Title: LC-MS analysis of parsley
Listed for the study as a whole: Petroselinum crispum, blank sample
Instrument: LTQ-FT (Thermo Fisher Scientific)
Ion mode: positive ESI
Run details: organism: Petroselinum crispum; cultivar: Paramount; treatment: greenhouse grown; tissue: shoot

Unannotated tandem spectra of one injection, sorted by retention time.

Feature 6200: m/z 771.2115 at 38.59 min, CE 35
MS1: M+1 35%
[271.044, 999]

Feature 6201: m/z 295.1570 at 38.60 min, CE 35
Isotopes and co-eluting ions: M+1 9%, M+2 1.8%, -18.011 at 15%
[147.065, 20],
[188.954, 40],
[277.126, 999]

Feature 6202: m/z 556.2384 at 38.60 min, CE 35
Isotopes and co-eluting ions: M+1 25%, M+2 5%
[323.255, 203],
[341.137, 404],
[358.851, 208],
[394.252, 182],
[474.981, 157],
[520.435, 268],
[521.060, 999],
[537.666, 220],
[538.372, 485],
[539.267, 132]

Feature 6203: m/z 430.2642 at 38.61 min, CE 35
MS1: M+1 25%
[235.004, 39],
[279.130, 31],
[339.266, 22],
[367.253, 82],
[385.172, 999]

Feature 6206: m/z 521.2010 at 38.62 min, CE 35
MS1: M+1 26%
[341.105, 205],
[342.392, 100],
[345.392, 61],
[359.396, 78],
[371.162, 458],
[372.186, 999],
[461.366, 56],
[486.127, 70],
[503.202, 426],
[508.713, 64]

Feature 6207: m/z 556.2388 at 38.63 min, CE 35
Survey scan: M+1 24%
[160.959, 73],
[311.132, 89],
[323.169, 227],
[341.030, 525],
[358.951, 179],
[393.406, 68],
[394.265, 77],
[520.061, 426],
[520.901, 999],
[538.589, 118]

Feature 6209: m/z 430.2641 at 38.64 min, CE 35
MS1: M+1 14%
[279.142, 29],
[367.147, 119],
[385.163, 999]

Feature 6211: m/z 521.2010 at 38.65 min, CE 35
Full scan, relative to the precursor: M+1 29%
[273.170, 57],
[296.971, 71],
[341.234, 179],
[342.163, 85],
[345.236, 61],
[359.215, 67],
[371.091, 999],
[372.261, 365],
[489.307, 114],
[503.170, 124]

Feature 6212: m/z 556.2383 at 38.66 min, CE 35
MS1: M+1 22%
[161.142, 51],
[311.215, 137],
[323.206, 188],
[341.132, 359],
[358.938, 161],
[503.096, 52],
[520.054, 188],
[520.931, 999],
[537.269, 27],
[538.183, 61]

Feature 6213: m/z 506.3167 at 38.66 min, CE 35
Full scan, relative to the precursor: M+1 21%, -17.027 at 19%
[489.225, 999]

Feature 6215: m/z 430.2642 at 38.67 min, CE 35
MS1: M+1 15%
[191.049, 27],
[234.992, 30],
[278.949, 22],
[339.227, 31],
[367.028, 84],
[385.163, 999]

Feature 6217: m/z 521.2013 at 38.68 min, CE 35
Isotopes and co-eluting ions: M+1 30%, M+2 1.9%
[273.163, 236],
[298.128, 101],
[341.135, 282],
[342.177, 189],
[359.201, 115],
[371.218, 618],
[372.238, 999],
[375.088, 59],
[473.119, 75],
[502.963, 452]

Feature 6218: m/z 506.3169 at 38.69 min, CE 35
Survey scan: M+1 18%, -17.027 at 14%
[489.218, 999]

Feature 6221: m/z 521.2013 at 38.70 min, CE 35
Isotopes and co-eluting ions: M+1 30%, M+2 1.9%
[354.131, 188],
[360.123, 185],
[371.195, 175],
[373.143, 230],
[405.242, 198],
[411.107, 344],
[456.546, 242],
[469.125, 999],
[503.320, 192],
[504.141, 479]

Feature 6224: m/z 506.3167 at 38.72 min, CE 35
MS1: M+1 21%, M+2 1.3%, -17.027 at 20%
[452.930, 20],
[489.209, 999]

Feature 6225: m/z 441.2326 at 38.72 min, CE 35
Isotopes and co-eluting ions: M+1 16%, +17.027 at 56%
[277.223, 116],
[282.998, 104],
[295.251, 149],
[296.287, 230],
[309.146, 112],
[396.278, 236],
[405.126, 104],
[419.006, 93],
[423.315, 999],
[424.404, 331]

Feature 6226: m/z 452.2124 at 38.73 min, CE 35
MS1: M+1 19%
[133.026, 224],
[248.930, 326],
[277.006, 110],
[341.004, 88],
[398.462, 252],
[399.065, 498],
[416.396, 733],
[417.026, 999],
[433.474, 92],
[434.174, 313]

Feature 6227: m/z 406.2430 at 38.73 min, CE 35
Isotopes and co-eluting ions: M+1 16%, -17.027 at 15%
[349.303, 999],
[392.277, 22]

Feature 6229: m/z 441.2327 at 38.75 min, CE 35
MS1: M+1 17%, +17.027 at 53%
[295.241, 396],
[376.947, 249],
[381.357, 379],
[391.679, 279],
[393.186, 300],
[395.777, 356],
[397.054, 609],
[423.320, 999],
[424.295, 769],
[426.371, 266]

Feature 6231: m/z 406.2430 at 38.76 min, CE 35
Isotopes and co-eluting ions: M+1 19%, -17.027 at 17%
[349.298, 999]

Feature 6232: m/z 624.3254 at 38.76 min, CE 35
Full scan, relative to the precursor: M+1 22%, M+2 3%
[190.973, 81],
[235.021, 30],
[278.987, 46],
[366.987, 78],
[409.037, 999],
[535.029, 21],
[570.398, 55],
[571.043, 291]

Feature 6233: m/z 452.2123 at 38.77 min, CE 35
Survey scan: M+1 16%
[151.068, 105],
[248.894, 234],
[277.020, 119],
[288.192, 124],
[290.128, 163],
[380.758, 97],
[399.220, 339],
[416.320, 428],
[417.001, 999],
[434.102, 313]

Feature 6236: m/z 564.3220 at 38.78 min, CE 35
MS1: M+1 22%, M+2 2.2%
[297.173, 23],
[385.139, 999]

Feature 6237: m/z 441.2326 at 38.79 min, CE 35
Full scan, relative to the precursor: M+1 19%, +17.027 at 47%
[147.063, 464],
[251.148, 308],
[321.131, 463],
[355.191, 344],
[363.066, 433],
[367.929, 551],
[369.984, 394],
[397.476, 999],
[410.131, 270],
[423.041, 981]

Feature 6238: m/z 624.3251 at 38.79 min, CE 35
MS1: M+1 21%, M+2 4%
[190.966, 85],
[234.968, 26],
[278.981, 52],
[366.949, 82],
[409.035, 999],
[535.075, 25],
[570.192, 40],
[570.905, 312]

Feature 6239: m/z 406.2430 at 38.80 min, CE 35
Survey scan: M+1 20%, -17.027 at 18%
[349.299, 999],
[379.204, 25]

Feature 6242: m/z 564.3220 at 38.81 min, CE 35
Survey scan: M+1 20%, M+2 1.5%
[297.117, 21],
[385.149, 999]

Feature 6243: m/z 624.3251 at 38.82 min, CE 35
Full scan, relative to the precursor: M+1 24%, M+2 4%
[190.982, 79],
[234.959, 34],
[279.038, 39],
[367.037, 78],
[409.090, 999],
[535.116, 25],
[570.237, 30],
[570.946, 335]

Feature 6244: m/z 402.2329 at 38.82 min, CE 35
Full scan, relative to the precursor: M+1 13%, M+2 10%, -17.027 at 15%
[367.010, 25],
[385.110, 999]

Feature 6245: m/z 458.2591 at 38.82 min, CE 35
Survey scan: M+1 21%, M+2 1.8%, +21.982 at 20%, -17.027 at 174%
[192.077, 204],
[210.062, 794],
[289.246, 367],
[290.218, 192],
[412.235, 183],
[413.466, 211],
[414.361, 883],
[423.272, 245],
[440.157, 999],
[441.345, 282]

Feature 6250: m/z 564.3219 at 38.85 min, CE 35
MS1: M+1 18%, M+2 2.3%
[385.182, 999],
[386.205, 87]

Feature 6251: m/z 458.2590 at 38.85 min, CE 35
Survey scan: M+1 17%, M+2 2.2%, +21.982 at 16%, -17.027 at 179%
[192.248, 160],
[210.133, 149],
[289.127, 210],
[296.261, 177],
[329.070, 149],
[343.110, 112],
[412.167, 240],
[414.166, 756],
[440.234, 999],
[441.332, 164]

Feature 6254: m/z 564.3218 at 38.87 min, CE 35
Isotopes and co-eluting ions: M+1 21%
[297.149, 22],
[385.182, 999],
[386.305, 62]

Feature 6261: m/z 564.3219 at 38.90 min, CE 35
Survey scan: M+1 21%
[297.219, 20],
[385.132, 999]

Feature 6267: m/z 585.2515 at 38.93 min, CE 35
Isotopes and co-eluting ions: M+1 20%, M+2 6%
[395.334, 146],
[409.210, 39],
[423.324, 999],
[424.388, 60],
[431.417, 22],
[472.834, 23],
[524.919, 48],
[541.407, 28],
[566.249, 50],
[567.365, 28]

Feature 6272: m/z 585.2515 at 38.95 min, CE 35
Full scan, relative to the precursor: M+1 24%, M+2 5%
[320.713, 50],
[359.218, 49],
[395.252, 80],
[422.185, 50],
[423.210, 999],
[436.981, 63],
[503.192, 57],
[540.319, 38],
[566.938, 286],
[575.639, 50]

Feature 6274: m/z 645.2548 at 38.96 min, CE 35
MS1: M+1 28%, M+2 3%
[391.108, 21],
[469.302, 22],
[483.258, 307],
[583.289, 25],
[601.363, 53],
[609.477, 146],
[612.256, 20],
[626.569, 50],
[627.350, 999],
[628.381, 60]

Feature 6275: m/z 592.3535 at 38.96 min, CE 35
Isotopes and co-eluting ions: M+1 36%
[177.053, 26],
[297.224, 22],
[341.234, 26],
[385.201, 999]

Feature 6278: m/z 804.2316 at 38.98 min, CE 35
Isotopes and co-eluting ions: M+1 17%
[258.071, 28],
[259.102, 20],
[286.046, 100],
[287.048, 100],
[288.145, 51],
[289.139, 28],
[301.092, 886],
[302.139, 999],
[303.117, 553],
[304.122, 245]

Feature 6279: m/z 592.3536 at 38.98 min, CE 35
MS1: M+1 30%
[278.903, 22],
[297.098, 62],
[341.312, 31],
[385.309, 999],
[468.310, 28],
[512.290, 48],
[549.322, 21],
[571.340, 40],
[575.910, 51],
[578.408, 24]

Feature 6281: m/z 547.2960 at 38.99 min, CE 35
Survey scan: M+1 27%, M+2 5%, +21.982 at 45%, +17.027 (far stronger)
[371.054, 999],
[385.223, 253],
[427.259, 116],
[457.290, 183],
[466.244, 160],
[487.180, 725],
[501.184, 145],
[503.391, 149],
[510.992, 151],
[529.126, 711]

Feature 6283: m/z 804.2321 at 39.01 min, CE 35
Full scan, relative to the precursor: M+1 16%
[258.042, 29],
[259.124, 27],
[286.156, 83],
[287.141, 81],
[288.043, 40],
[301.072, 999],
[302.080, 940],
[303.106, 646],
[304.222, 171]

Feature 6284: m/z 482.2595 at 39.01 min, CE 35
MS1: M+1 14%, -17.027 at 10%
[300.077, 238],
[315.229, 128],
[318.069, 278],
[319.977, 77],
[437.399, 188],
[438.263, 129],
[446.344, 260],
[464.239, 999],
[465.419, 158],
[473.356, 87]

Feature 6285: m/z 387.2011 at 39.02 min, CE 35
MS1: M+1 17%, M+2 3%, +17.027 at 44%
[139.137, 147],
[167.112, 479],
[210.885, 99],
[225.113, 999],
[327.214, 121],
[340.417, 244],
[341.374, 174],
[343.334, 146],
[359.340, 125],
[369.171, 344]

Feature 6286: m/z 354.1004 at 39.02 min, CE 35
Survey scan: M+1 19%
[204.062, 59],
[248.260, 48],
[274.143, 59],
[280.202, 580],
[294.079, 56],
[304.145, 40],
[324.149, 134],
[326.316, 531],
[336.138, 999],
[339.392, 87]

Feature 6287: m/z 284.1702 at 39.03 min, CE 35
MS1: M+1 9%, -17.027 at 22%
[267.154, 999]

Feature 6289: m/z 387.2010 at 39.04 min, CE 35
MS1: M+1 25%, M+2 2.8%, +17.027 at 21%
[167.083, 402],
[210.847, 109],
[225.089, 999],
[314.227, 93],
[326.729, 93],
[340.383, 156],
[341.264, 113],
[351.181, 118],
[369.116, 701],
[378.297, 112]

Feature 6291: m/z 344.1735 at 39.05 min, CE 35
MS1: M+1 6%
[146.932, 278],
[164.917, 715],
[180.213, 256],
[272.250, 228],
[281.886, 173],
[298.145, 684],
[309.001, 186],
[315.347, 999],
[326.294, 969],
[327.129, 661]

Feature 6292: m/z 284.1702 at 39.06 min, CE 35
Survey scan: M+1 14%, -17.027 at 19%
[163.109, 23],
[220.085, 37],
[238.060, 23],
[247.221, 25],
[248.081, 47],
[265.175, 59],
[267.156, 999],
[269.941, 53]

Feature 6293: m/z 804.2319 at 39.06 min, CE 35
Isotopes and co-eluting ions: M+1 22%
[258.104, 31],
[286.170, 105],
[287.062, 75],
[288.115, 58],
[289.184, 29],
[301.071, 999],
[302.109, 919],
[303.134, 673],
[304.202, 260]

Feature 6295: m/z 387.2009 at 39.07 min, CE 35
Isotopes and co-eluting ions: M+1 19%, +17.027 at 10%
[207.055, 265],
[211.093, 212],
[225.200, 999],
[309.278, 67],
[326.938, 234],
[343.247, 197],
[351.296, 110],
[357.253, 88],
[359.214, 58],
[369.189, 861]

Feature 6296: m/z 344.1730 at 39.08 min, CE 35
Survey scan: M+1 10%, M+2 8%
[146.946, 393],
[165.017, 218],
[182.056, 228],
[240.172, 143],
[298.124, 221],
[308.327, 131],
[314.787, 177],
[326.035, 999],
[326.687, 625],
[327.347, 561]

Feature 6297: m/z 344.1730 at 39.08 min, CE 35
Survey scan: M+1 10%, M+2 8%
[137.882, 78],
[166.039, 151],
[166.939, 68],
[203.194, 58],
[300.344, 194],
[301.152, 78],
[316.126, 72],
[328.232, 965],
[328.926, 999],
[336.826, 110]

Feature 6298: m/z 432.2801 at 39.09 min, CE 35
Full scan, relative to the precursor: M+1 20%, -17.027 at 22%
[414.682, 102],
[415.321, 999]

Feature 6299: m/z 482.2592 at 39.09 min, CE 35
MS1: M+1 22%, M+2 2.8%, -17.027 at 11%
[295.188, 143],
[299.970, 210],
[318.016, 241],
[333.171, 135],
[428.476, 216],
[438.282, 348],
[446.218, 637],
[446.961, 797],
[464.266, 999],
[465.282, 305]

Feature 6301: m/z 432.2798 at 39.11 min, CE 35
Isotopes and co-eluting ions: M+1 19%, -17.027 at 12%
[415.202, 999]

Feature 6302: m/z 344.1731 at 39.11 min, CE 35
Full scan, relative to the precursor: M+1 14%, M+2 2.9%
[102.072, 108],
[164.921, 163],
[181.883, 239],
[282.279, 390],
[283.920, 134],
[311.346, 112],
[312.205, 110],
[315.358, 614],
[326.304, 999],
[327.180, 519]

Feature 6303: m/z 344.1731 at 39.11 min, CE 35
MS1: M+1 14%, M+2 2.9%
[162.953, 37],
[166.914, 82],
[293.017, 26],
[328.769, 999]

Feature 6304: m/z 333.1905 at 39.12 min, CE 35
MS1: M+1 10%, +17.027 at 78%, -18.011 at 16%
[135.022, 149],
[144.906, 91],
[159.099, 90],
[229.137, 222],
[243.183, 108],
[249.111, 119],
[261.193, 336],
[279.254, 530],
[297.018, 726],
[315.211, 999]

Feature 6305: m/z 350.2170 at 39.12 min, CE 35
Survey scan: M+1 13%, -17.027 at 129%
[332.204, 999]
